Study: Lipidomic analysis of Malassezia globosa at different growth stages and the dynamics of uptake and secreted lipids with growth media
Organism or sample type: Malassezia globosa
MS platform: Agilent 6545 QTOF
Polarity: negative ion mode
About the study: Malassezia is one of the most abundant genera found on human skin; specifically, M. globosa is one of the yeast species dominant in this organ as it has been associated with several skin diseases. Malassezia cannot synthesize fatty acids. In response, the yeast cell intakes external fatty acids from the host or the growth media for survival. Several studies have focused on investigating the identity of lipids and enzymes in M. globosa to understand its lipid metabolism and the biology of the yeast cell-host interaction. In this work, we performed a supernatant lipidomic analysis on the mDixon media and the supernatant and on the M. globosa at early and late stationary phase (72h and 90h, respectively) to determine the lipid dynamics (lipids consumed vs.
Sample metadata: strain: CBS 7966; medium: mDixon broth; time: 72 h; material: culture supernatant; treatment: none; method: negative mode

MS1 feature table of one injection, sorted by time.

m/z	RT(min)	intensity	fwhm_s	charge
313.079	21.15	1.7e3	6	-
1027.868	21.15	9.4e2	40	-
558.329	21.15	9.3e2	4	-
165.041	21.16	2.4e3	7	-
1453.336	21.16	1.8e3	5	1
371.067	21.16	1.0e3	6	-
415.319	21.17	1.5e3	9	-
1567.333	21.18	1.4e3	5	1
1763.413	21.18	1.1e3	4	-
309.175	21.18	1.0e3	11	-
559.332	21.18	1.1e3	5	-
297.048	21.19	1.4e3	6	-
769.621	21.19	1.1e3	10	-
162.007	21.20	1.1e3	4	-
982.985	21.21	9.6e2	2	-
490.320	21.22	1.1e3	18	-
1568.333	21.23	1.2e3	2	-
206.014	21.24	1.1e3	5	-
530.321	21.25	1.5e3	23	-
458.319	21.25	1.0e3	8	-
557.370	21.28	9.2e2	6	-
824.631	21.29	1.3e3	2	-
487.353	21.29	1.7e3	2	-
501.308	21.29	9.8e2	27	-
186.957	21.30	1.0e3	2	-
161.005	21.32	9.8e2	9	-
104.021	21.33	1.1e3	3	-
339.328	21.33	9.3e2	3	-
443.320	21.34	9.8e2	8	-
134.865	21.34	1.2e3	18	-
145.049	21.35	1.6e3	11	-
460.333	21.35	1.0e3	5	-
115.002	21.35	1.6e3	5	-
472.316	21.35	1.5e3	11	-
246.065	21.35	1.1e3	2	-
105.017	21.36	2.0e3	6	-
165.041	21.36	2.0e3	5	-
566.382	21.36	1.8e3	4	1
313.079	21.36	1.5e3	3	-
527.450	21.36	1.4e3	5	1
186.007	21.37	2.5e3	7	-
223.029	21.37	2.4e3	5	-
413.310	21.37	1.5e3	4	-
297.048	21.37	1.2e3	7	-
190.004	21.37	1.1e3	4	-
428.272	21.37	1.1e3	4	-
260.007	21.37	1.1e3	4	-
500.364	21.37	9.7e2	4	-
240.060	21.37	9.7e2	6	-
431.301	21.37	9.6e2	4	-
239.060	21.37	2.4e3	6	-
456.303	21.37	2.1e3	4	-
291.051	21.37	2.1e3	5	-
446.320	21.37	1.9e3	5	-
453.291	21.37	1.8e3	6	1
501.362	21.37	1.5e3	5	-
509.318	21.37	1.3e3	6	-
487.365	21.37	1.2e3	6	-
231.015	21.37	1.0e3	5	-
414.327	21.37	9.5e2	5	-
313.218	21.37	9.3e2	4	-
416.325	21.38	1.6e3	6	-
191.000	21.38	1.5e3	4	-
218.053	21.38	2.1e3	8	-
430.272	21.38	1.4e3	3	-
165.001	21.38	9.9e2	5	-
415.317	21.39	1.8e3	18	-
261.004	21.39	1.3e3	4	-
232.013	21.39	2.0e3	7	-
290.055	21.39	1.3e3	7	-
399.313	21.39	1.2e3	5	-
458.316	21.40	1.5e3	2	-
247.062	21.40	1.1e3	10	-
275.056	21.40	1.4e3	7	-
157.014	21.40	1.3e3	28	-
128.998	21.41	1.2e3	6	-
783.563	21.41	9.7e2	8	-
205.052	21.42	1.0e3	15	-
202.999	21.44	9.4e2	12	-
200.059	21.44	1.2e3	2	-
248.971	21.45	9.8e2	10	-
206.013	21.46	1.0e3	6	-
294.183	21.48	1.1e3	10	-
559.311	21.48	1.1e3	5	-
593.131	21.48	9.5e2	13	-
112.007	21.49	1.2e3	3	-
487.354	21.50	1.3e3	2	-
472.386	21.53	9.8e2	10	-
309.176	21.53	9.6e2	3	-
203.018	21.54	1.0e3	4	-
805.985	21.54	9.2e2	3	-
113.003	21.55	1.3e3	3	-
129.002	21.55	1.1e3	2	-
116.920	21.55	9.3e2	4	-
207.011	21.56	9.2e2	4	-
235.024	21.57	1.1e3	6	-
755.535	21.57	1.0e3	7	-
340.204	21.58	1.0e3	8	-
501.307	21.59	1.2e3	9	-
157.014	21.60	1.5e3	10	-
